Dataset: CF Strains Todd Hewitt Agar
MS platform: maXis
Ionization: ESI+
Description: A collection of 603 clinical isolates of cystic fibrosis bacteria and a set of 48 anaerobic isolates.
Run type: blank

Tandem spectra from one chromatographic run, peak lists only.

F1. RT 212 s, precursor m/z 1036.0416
strong (>30%): 943.9867
medium (5-30%): 175.0340 267.1064 339.1872 353.0520 616.9238 677.0400 716.8271 729.7976 736.3750 747.7363 757.0170 803.9805 843.8815 861.9547 911.9901 945.0194 946.0355

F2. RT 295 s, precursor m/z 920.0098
strong (>30%): 120.0778 134.9997 175.0529 176.0692 183.1450 237.0469 426.1071 439.2316 458.0057 526.9164 598.9163 633.0558 680.9615 691.0418 751.8300 776.9745 778.7321 793.7993

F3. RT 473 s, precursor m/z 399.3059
strong (>30%): 399.3068
medium (5-30%): 121.9627 131.0117 135.0009 149.1328 150.0665 158.9065 210.0436 222.0431 231.0763 305.0430 305.2479 309.1958 309.2657 311.7353 330.0736 361.2980 397.1398

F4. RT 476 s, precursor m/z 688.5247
strong (>30%): 550.5188
medium (5-30%): 95.0864 134.9988 158.0183 260.9015 266.2820 279.2696 284.2885 287.0403 303.2269 326.2748 339.2855 347.2749 532.5074 550.6133 551.5216 685.4404 686.4365

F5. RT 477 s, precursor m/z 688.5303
strong (>30%): 550.5156 551.5204 685.4360
medium (5-30%): 140.0692 266.0351 267.2288 267.2817 283.9968 308.2997 314.2714 315.1178 330.0595 339.2905 383.1307 401.2392 450.3076 485.2705 631.5056

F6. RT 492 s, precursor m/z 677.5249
strong (>30%): 536.5040 537.5092 538.5159
medium (5-30%): 294.2835 326.2753 327.2843 340.9364 419.9868 479.1296 481.0374 535.5357 536.5588 536.5881 538.5764 539.5269 551.5060 562.0511 585.3290

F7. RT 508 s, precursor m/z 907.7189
strong (>30%): 465.3555
medium (5-30%): 82.9449 87.0574 175.1284 185.0950 203.1250 222.9031 299.0488 301.1176 448.9415 465.4119 466.3571 467.3587 510.4810 551.0378 577.5569 724.5109 811.4937

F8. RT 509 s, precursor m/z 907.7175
strong (>30%): 465.3564
medium (5-30%): 87.0445 162.0749 177.0650 242.2862 261.1745 311.2867 316.3119 376.1974 415.4314 466.3591 466.4138 467.3788 517.3181 563.2762 679.9397 706.8768 905.1409

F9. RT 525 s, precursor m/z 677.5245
strong (>30%): 325.2704 536.5019 538.5124
medium (5-30%): 97.0982 107.0872 164.0092 185.1548 215.0696 219.2088 283.3441 284.2838 311.0588 376.2707 495.2804 518.4809 537.5110 548.9220 607.4016

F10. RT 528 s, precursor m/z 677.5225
strong (>30%): 536.5008 537.5132 538.5297
medium (5-30%): 95.0841 249.2498 265.2898 266.2589 315.1601 325.2715 326.2758 339.3113 350.2356 350.2575 539.5107 607.3933 663.4543 675.4523 675.5762

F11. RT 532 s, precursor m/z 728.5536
strong (>30%): 325.2733 339.2881 685.4335 686.4349
medium (5-30%): 120.9682 125.0026 139.1087 340.3057 354.3082 522.3765 547.4512 589.5219 590.5212 591.5336 685.5758 687.4386 725.5397 726.5201

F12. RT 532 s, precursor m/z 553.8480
strong (>30%): 223.0617 225.0395 299.0591 355.0686 371.1011
medium (5-30%): 111.1195 124.9470 133.0868 222.1324 224.0708 269.2649 282.0472 287.0067 304.9811 316.3261 355.1054 356.0744 357.0586

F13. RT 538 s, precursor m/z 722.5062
strong (>30%): 685.4346
medium (5-30%): 95.0881 166.0548 177.1629 233.2212 313.2690 323.9485 326.2739 451.2957 495.2643 496.2740 551.3305 577.5168 578.5174 579.5356 681.4880 686.4327 708.4211

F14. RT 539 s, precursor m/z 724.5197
strong (>30%): 685.4338 686.4376
medium (5-30%): 164.0044 166.1264 167.0321 193.2039 203.1379 239.2401 300.1846 302.9325 325.2767 376.2704 379.0056 413.1976 509.0496 663.4541 687.4372 722.4944

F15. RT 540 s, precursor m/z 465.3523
strong (>30%): 465.3528
medium (5-30%): 78.0811 89.0580 121.0971 156.0154 162.0469 163.8995 217.1179 228.1184 239.1632 300.1225 308.1517 328.1840 353.2306 354.2327 431.3878 445.9392 445.9980

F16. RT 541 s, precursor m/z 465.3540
strong (>30%): 465.3564
medium (5-30%): 129.0962 181.8799 333.0241 341.2918 353.2294
weak (<5%): 107.0830 126.0939 132.9875 140.0659 180.1334 273.1606 302.9326 375.1992 376.2087 424.4546 449.1104 459.4530

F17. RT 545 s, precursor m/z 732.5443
strong (>30%): 184.0736 296.2542 310.2724 311.2636 325.2751 326.2737 589.5163 591.5305 592.5359
medium (5-30%): 112.0753 156.9333 315.0124 339.2943 481.9487 483.9583 562.4984 594.5314 594.5896

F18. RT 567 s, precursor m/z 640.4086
strong (>30%): 87.0435 117.0898 203.1286 640.4092
medium (5-30%): 145.0888 146.0879 176.0617 200.1236 229.1391 265.1645 311.2981 314.1562 319.2471 337.2176 369.1830 382.9102 468.9243 546.3694

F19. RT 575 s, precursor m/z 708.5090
strong (>30%): 495.2657 523.4659 551.3256 564.5332 565.5385 566.5389 607.3893 608.3970 663.4493 664.4510
medium (5-30%): 184.0717 299.2518 552.3296 567.5698 607.4753 664.5434 667.4600 705.4603

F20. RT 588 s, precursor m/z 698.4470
strong (>30%): 200.1148 325.2690 339.2864 559.5045 698.4469
medium (5-30%): 164.0096 203.1223 203.1660 206.8777 229.1392 258.1573 326.2748 366.8664 376.2559 378.2740 417.2398 561.5311 695.4747

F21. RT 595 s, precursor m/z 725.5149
strong (>30%): 685.4363 686.4415
medium (5-30%): 134.0905 145.9027 148.9974 276.2782 283.1739 325.2686 417.2534 432.3060 551.5010 589.5095 629.0365 656.4319 679.4653 681.4736 687.4379 725.5143

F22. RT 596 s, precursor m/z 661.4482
strong (>30%): 523.4706
medium (5-30%): 206.1371 299.2546 524.4739 524.5279 661.4407
weak (<5%): 157.1216 175.1314 246.9612 253.2773 268.2616 282.2744 311.2939 313.2765 352.8057 436.2910 551.3232 552.3338

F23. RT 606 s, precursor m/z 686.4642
strong (>30%): 87.0406 120.9657 164.0088 325.2712 339.2850 545.4557 643.4240
medium (5-30%): 99.0824 107.0809 148.9932 155.0064 167.1296 190.9000 200.1145 233.9926 451.2739 523.4667 553.3315

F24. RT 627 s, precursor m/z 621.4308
strong (>30%): 619.3679 621.4327
medium (5-30%): 118.0820 133.0816 175.0313 176.0612 190.8972 202.9595 284.8065 327.1910 338.3382 340.3451 389.2448 454.9814 568.4258 618.4009 618.5048 619.4323

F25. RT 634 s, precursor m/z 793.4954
strong (>30%): 663.4572 793.4991
medium (5-30%): 135.0036 151.1038 184.0719 185.1144 253.1131 351.2395 360.2192 418.8752 435.0549 482.7261 551.3414 575.3152 607.3856 631.9966 677.6669 790.9071

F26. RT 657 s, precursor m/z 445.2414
strong (>30%): 445.2420
medium (5-30%): 110.0407 121.0949 149.0261 173.1269 174.0410 184.8895 213.0043 252.8752 277.2166 285.1770 285.8051 286.9187 322.2364 399.2312 400.2321 401.2468 443.3295

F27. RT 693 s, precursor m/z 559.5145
strong (>30%): 559.5165
medium (5-30%): 87.0407 90.9734 132.9897 133.1021 135.0005 158.9602 177.0728 216.9305 227.9473 230.9949 256.2661 332.9405 356.9058 407.9528 460.8729 515.3227 516.3101

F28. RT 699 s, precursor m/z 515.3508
strong (>30%): 256.2596 515.3515
medium (5-30%): 133.1383 135.0005 158.1151 162.0463 166.0002 175.0302 176.0653 181.9489 258.2356 274.9399 284.2547 286.1472 323.9470 426.5156 473.3610 512.5035

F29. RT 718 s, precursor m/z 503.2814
strong (>30%): 176.0626 457.2791 503.2812
medium (5-30%): 134.0189 135.0034 161.0136 162.0470 165.0111 176.0295 184.8923 200.9536 208.2098 282.9726 298.0221 327.1478 436.3571 501.3420 501.3911

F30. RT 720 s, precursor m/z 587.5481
strong (>30%): 587.5477
medium (5-30%): 107.9656 135.0045 158.9647 162.0528 278.2579 314.1278 314.9968 336.9582 338.0685 340.2138 380.9674 515.0610 541.1910 569.0150 575.8689 584.8725 585.5342

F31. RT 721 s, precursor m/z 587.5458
strong (>30%): 587.5466
medium (5-30%): 134.0120 134.0281 157.0781 158.9641 162.9974 176.0662 184.8887 195.0432 232.9692 240.2345 282.3143 314.9839 315.1851 319.0615 453.0076 458.1375 585.5373

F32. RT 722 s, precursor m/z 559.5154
strong (>30%): 559.5153
medium (5-30%): 118.0862 135.0023 162.0481 175.0380 190.0528 210.0782 216.9216 226.9519 231.7507 238.9492 350.8548 384.8678 427.1000 469.1806 515.3120 537.9335 557.3040

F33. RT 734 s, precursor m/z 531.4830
strong (>30%): 531.4837
medium (5-30%): 90.9943 120.8741 135.0008 137.0063 158.9607 158.9843 173.0197 213.0073 226.9385 226.9617 256.9060 259.2438 277.0711 363.8344 508.1796 528.3815 529.3141

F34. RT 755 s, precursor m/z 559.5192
strong (>30%): 515.3259 559.5222
medium (5-30%): 90.9836 106.8923 135.0032 158.9616 162.0503 176.0683 184.8891 202.9916 226.9562 244.8486 265.0388 277.0594 322.9703 355.0211 457.2695 509.2855

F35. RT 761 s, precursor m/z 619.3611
strong (>30%): 616.5842 619.3615
medium (5-30%): 132.9822 135.0034 176.0643 188.0975 218.9162 224.8772 226.9489 261.9124 278.0170 301.1586 346.0884 362.0262 397.2213 417.1042 429.2207 617.6117

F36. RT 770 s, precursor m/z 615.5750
strong (>30%): 176.0639 615.5720
medium (5-30%): 87.0441 107.9689 125.0174 132.9822 148.0273 150.9757 155.9129 175.0320 226.9439 233.1744 272.9786 306.8814 310.3037 356.0627 437.1151 540.3317

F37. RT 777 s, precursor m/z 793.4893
strong (>30%): 664.4457 793.4955
medium (5-30%): 117.0904 133.1114 162.0497 173.9835 198.9718 216.9223 224.9052 269.9960 273.1870 299.9677 353.0556 363.2813 386.0767 518.8188 595.6996 791.5346

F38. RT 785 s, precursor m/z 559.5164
strong (>30%): 515.3183 559.5169
medium (5-30%): 90.9738 135.0025 163.0030 176.0641 180.8739 188.9563 226.9508 271.9834 283.2647 285.8065 358.9985 427.3322 457.2884 517.3425 557.4427 557.5093

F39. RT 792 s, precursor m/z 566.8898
strong (>30%): 158.9639 226.9510
medium (5-30%): 71.9682 90.9767 121.0648 156.9511 163.0182 177.1132 205.0300 227.9504 239.9734 252.8751 256.9294 279.9253 284.3027 294.9731 332.1515 362.9156

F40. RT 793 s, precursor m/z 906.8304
strong (>30%): 226.9502 362.9219 430.9144
medium (5-30%): 158.9661 184.8524 200.9543 227.0277 270.1537 294.9361 301.1138 404.9085 498.9003 567.8779 632.4174 634.8743 634.8817 638.9584 770.8571
